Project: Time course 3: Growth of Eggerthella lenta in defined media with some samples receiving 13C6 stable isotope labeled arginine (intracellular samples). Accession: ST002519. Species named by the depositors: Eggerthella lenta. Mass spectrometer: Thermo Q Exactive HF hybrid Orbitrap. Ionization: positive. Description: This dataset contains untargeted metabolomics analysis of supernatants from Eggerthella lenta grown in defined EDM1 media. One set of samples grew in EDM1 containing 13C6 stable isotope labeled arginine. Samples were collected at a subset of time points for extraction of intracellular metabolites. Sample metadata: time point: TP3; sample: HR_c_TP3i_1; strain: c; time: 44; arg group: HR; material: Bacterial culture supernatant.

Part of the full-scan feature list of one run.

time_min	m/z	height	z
3.97	196.1790	2.2e5	-
3.97	441.7888	1.1e5	-
3.97	304.2848	9.4e4	-
3.97	143.0898	7.4e4	-
3.97	196.1900	5.8e4	-
3.97	201.9763	4.7e4	-
3.97	198.1998	4.2e4	-
3.98	140.1072	2.4e5	-
3.98	331.9155	1.2e5	-
3.98	196.1561	1.1e5	-
3.98	197.1682	1.0e5	-
3.99	196.1521	7.8e4	-
4.00	231.1302	5.7e4	-
4.00	194.1181	5.3e4	-
4.01	214.1158	1.4e5	-
4.01	214.1301	9.1e4	-
4.01	233.1220	6.4e4	-
4.01	217.0980	6.0e4	-
4.02	231.1030	5.3e4	-
4.02	246.2428	4.4e4	-
4.03	128.1072	1.1e5	-
4.03	278.1859	8.4e4	-
4.03	442.2899	6.0e4	-
4.03	436.8192	4.8e4	-
4.03	302.2694	4.7e4	-
4.04	61.0399	5.0e5	-
4.04	198.1769	3.1e5	-
4.04	190.1438	2.3e5	-
4.04	214.1431	1.2e5	-
4.04	196.1526	8.3e4	-
4.04	304.2121	6.9e4	-
4.05	141.9524	1.5e5	-
4.05	196.1867	6.1e4	-
4.05	400.8220	4.9e4	-
4.05	229.1999	4.0e4	-
4.05	302.1964	3.9e4	-
4.06	196.1615	2.1e5	-
4.07	196.2181	5.6e4	-
4.07	214.1376	5.0e4	-
4.07	109.0226	4.2e4	-
4.07	78.0422	4.1e4	-
4.11	99.0136	5.2e4	-
4.11	219.0482	4.4e4	-
4.11	72.0446	4.1e4	-
4.11	100.0394	4.0e4	-
4.13	214.0671	2.0e5	-
4.14	215.1028	1.1e5	-
4.15	77.0390	6.0e5	-
4.15	144.1021	5.9e5	-
4.15	114.1279	2.3e5	-
4.15	162.0585	1.3e5	-
4.15	200.1917	1.1e5	-
4.15	260.2590	1.1e5	-
4.15	208.1809	1.0e5	-
4.15	198.1955	9.6e4	-
4.15	198.1960	8.8e4	-
4.15	135.1019	4.3e4	-
4.16	196.2199	7.9e4	-
4.16	110.0602	5.2e4	-
4.16	110.5219	4.2e4	-
4.17	184.1337	4.7e4	-
4.18	192.1020	2.6e5	-
4.18	197.1683	1.1e5	-
4.18	196.1526	7.3e4	-
4.18	141.9481	5.9e4	-
4.18	333.2115	5.6e4	-
4.18	182.9415	5.1e4	-
4.18	210.1849	4.7e4	-
4.18	424.3633	4.6e4	-
4.18	334.2155	4.6e4	-
4.18	176.1438	4.5e4	-
4.18	60.0576	4.2e4	-
4.18	386.1280	4.2e4	-
4.19	239.1757	4.4e5	1
4.19	198.1769	3.3e5	-
4.19	141.9535	2.0e5	-
4.19	362.8365	1.7e5	-
4.19	333.2010	1.4e5	-
4.19	371.3159	4.5e4	-
4.20	183.0013	7.9e4	-
4.20	228.2323	6.2e4	-
4.20	341.8184	4.5e4	-
4.20	64.0160	4.0e4	-
4.21	175.8794	1.7e5	-
4.21	198.1959	7.3e4	-
4.21	259.9306	6.9e4	-
4.21	214.9101	5.4e4	-
4.21	99.9692	5.2e4	-
4.21	398.7552	4.6e4	-
4.21	336.3115	4.1e4	-
4.22	364.8345	1.9e5	-
4.22	177.8772	1.7e5	-
4.22	321.8102	9.7e4	-
4.22	257.9330	8.3e4	-
4.22	323.8083	8.0e4	-
4.22	151.0966	6.5e4	-
4.22	214.0571	6.4e4	-
4.22	106.0501	4.4e4	-
4.23	99.0136	5.6e4	-
4.25	214.1273	6.4e4	-
